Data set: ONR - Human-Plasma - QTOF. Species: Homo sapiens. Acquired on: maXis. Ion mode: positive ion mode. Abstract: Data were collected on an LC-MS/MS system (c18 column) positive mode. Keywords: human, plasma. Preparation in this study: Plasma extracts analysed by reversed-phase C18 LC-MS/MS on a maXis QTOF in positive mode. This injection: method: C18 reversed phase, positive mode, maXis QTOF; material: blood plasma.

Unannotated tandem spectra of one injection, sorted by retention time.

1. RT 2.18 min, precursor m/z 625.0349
477.9890:4 540.0057:11 622.0287:100 623.0316:19

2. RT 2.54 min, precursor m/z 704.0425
602.0157:16 644.0104:100 645.0164:15

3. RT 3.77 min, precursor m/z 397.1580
105.0318:2 361.1850:5 397.1591:100

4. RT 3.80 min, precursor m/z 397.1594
80.9500:1 361.1830:6 397.1593:100

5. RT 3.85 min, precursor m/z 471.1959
85.0264:1 108.0451:1 122.0592:1 156.0105:2 156.0769:5 218.0218:1 218.0811:1 244.0950:1 252.0832:1 254.1011:1 259.1130:2 273.1230:1 283.1112:1 299.1382:2 311.0763:1 319.0700:1 353.0914:3 435.2201:11 436.2267:2 469.1713:1 471.1960:100

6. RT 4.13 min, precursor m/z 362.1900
173.0923:12 218.1570:10 227.0602:11 267.0905:13 359.6828:13 362.1903:100

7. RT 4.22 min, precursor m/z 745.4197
309.1138:6 705.9800:5 745.4189:100

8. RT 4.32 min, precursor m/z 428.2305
133.0838:4 369.1870:4 425.2222:5 428.2293:100

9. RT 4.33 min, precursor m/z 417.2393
177.1129:5 205.1308:4 233.0775:100 234.0791:15 313.2024:4

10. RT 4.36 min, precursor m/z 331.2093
111.1178:2 128.0704:2 135.1189:2 136.0765:2 148.0742:2 153.1279:2 174.0897:2 188.1034:2 191.0809:2 212.0982:2 243.1563:21 244.1607:3 255.1140:3 329.1921:2 331.2078:100

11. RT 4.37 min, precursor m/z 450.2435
133.0854:3 177.1098:4 287.0091:2 436.2729:3 447.2350:6 450.2432:100

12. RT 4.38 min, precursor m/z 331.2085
174.0921:1 199.1251:2 212.0972:2 227.0822:2 227.1192:3 240.0936:2 241.0938:2 243.1626:2 255.1112:17 256.1108:2 268.0840:2 283.1046:1 301.1224:1 329.1910:3 331.2076:100

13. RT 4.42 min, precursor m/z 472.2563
89.0608:6 142.9379:6 469.2463:4 472.2549:100

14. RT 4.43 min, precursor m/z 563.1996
389.2303:10 390.2387:3 527.2220:11 529.2294:4 563.1987:100

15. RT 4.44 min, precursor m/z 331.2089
198.0845:5 209.1058:4 212.0962:7 213.1011:24 226.0736:40 227.0774:4 227.1153:6 229.0962:6 237.1035:4 240.0891:19 241.0965:100 242.0985:12 255.1121:25 283.1070:44 284.1139:8 329.1949:5 331.2072:46

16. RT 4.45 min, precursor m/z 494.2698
89.0594:2 142.9360:1 157.1021:1 177.1093:1 233.0651:1 243.1137:1 251.1874:1 332.2239:2 491.1604:10 491.2642:4 491.7647:2 492.1630:2 492.2688:2 492.2974:5 494.2693:100

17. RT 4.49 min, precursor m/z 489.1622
102.0671:3 136.0737:3 142.9402:3 164.9189:4 277.0849:3 349.0292:3 367.0357:6 385.0466:10 439.1504:3 453.1843:10 455.1862:3 489.1639:100

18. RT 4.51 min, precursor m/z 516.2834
333.0632:9 349.0242:5 516.2809:100

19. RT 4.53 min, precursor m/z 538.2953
133.0863:2 144.0731:2 162.0255:1 177.1114:1 353.1570:1 535.2839:2 536.2876:1 538.2958:100

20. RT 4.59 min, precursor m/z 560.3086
387.2256:6 560.3096:100

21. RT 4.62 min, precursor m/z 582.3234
144.0758:2 410.8470:2 558.0163:3 579.3080:4 579.8099:3 582.3220:100

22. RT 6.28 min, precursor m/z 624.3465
255.2097:7 477.9892:5 540.0059:13 558.0162:4 622.0286:100

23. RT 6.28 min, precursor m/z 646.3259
179.0672:5 451.2839:15 452.2896:5 469.2927:100 470.2966:32 511.3039:9 644.0143:6 646.3276:10

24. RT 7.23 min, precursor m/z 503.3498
95.0856:3 319.2267:6 443.2047:4 467.2962:12 468.3017:7 503.3567:100

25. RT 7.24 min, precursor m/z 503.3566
319.2231:3 443.2017:7 467.2963:19 468.3006:4 503.3538:100

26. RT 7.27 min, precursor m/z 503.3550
201.1120:4 331.2164:3 467.2962:11 487.3423:4 501.3192:5 503.3543:100

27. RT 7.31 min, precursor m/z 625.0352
477.9900:4 540.0060:11 622.0292:100 623.0319:17

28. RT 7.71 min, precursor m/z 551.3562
343.2304:9 345.2343:5 386.1789:6 549.3815:7 551.3562:100

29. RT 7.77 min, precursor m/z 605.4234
149.1326:3 175.0309:3 303.0903:3 605.4251:100

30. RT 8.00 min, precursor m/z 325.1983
186.2213:100 325.1970:92

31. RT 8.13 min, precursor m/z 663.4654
136.0615:3 311.2930:11 343.2230:5 345.2349:3 661.3974:3 663.4671:100

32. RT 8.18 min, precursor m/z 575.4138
353.2311:7 459.2423:3 515.2653:6 516.2606:4 573.3762:5 575.4105:100

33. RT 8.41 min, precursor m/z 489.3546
80.9454:4 154.1270:3 187.1501:4 263.0483:23 319.1104:35 320.1107:6 375.1717:43 376.1764:12 431.2395:5 451.2965:4 487.3409:11 489.3551:100

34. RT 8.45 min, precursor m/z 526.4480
199.1319:75 200.1342:14 283.2622:100 284.2637:15 526.4454:29

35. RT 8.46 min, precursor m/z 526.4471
109.0994:5 199.1324:86 200.1368:13 283.2614:100 284.2665:22 285.2696:6 526.4487:35

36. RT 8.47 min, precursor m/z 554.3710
80.9468:3 164.9182:3 201.0856:2 201.1118:11 311.2949:20 441.2234:2 497.3289:3 515.3376:2 517.2825:2 550.6271:3 551.6275:11 552.6277:4 554.3709:100

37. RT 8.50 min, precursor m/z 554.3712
123.0412:2 201.1101:14 202.1192:3 311.2950:26 312.2966:5 313.2990:2 361.2303:3 550.6263:3 551.3584:3 551.6341:10 552.3911:3 552.6374:3 554.3716:100

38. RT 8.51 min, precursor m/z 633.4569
137.0602:6 353.2660:10 519.2631:13 631.4518:5 633.4579:100

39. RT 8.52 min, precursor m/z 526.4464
199.1325:82 200.1354:11 283.2626:100 284.2665:22 526.4454:27

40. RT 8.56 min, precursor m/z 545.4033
187.1367:6 343.2203:7 345.2390:13 485.2482:8 511.3385:11 542.4277:5 543.3566:7 545.4047:100

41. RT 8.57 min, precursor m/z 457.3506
80.9484:2 105.0703:2 147.1172:2 164.9209:1 343.2195:16 344.2277:3 345.2344:6 415.2730:2 457.3502:100

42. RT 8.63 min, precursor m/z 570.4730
215.1271:84 216.1303:13 311.2942:100 312.2972:24 570.4728:37

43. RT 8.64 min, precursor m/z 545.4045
187.1322:10 311.2931:10 485.2493:6 486.2659:5 511.3336:8 516.0846:6 545.4036:100

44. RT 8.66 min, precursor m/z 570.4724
215.1269:93 216.1301:12 311.2935:100 312.2970:23 570.4709:39

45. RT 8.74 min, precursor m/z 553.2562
135.0006:5 199.1335:14 309.2789:7 361.2336:5 419.1836:4 471.3645:11 472.3717:11 550.6270:63 551.6324:26 553.2559:100

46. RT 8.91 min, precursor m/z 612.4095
123.0410:3 283.2623:14 301.2127:5 358.2292:4 359.2227:3 395.2803:3 461.2328:3 609.3408:15 610.3492:12 610.4005:6 610.5743:6 612.4122:100

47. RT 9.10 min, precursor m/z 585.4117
361.2319:100 362.2389:20 585.4099:13

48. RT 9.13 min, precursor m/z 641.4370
283.2606:6 311.2949:4 607.3890:7 641.4344:100

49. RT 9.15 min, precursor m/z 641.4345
90.9743:1 184.8886:2 283.2632:4 311.2943:2 607.3951:6 638.6029:3 639.4061:2 641.4349:100

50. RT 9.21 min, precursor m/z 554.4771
109.0995:4 199.1322:90 200.1354:9 311.2940:100 312.2958:30 550.6336:4 551.6317:43 552.6332:11 554.4775:34

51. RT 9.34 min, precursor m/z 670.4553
216.9245:4 242.8457:4 283.2595:3 311.2948:28 312.2997:12 313.3012:3 493.3268:3 635.4310:4 637.4349:4 667.4296:3 667.6483:8 670.4529:100
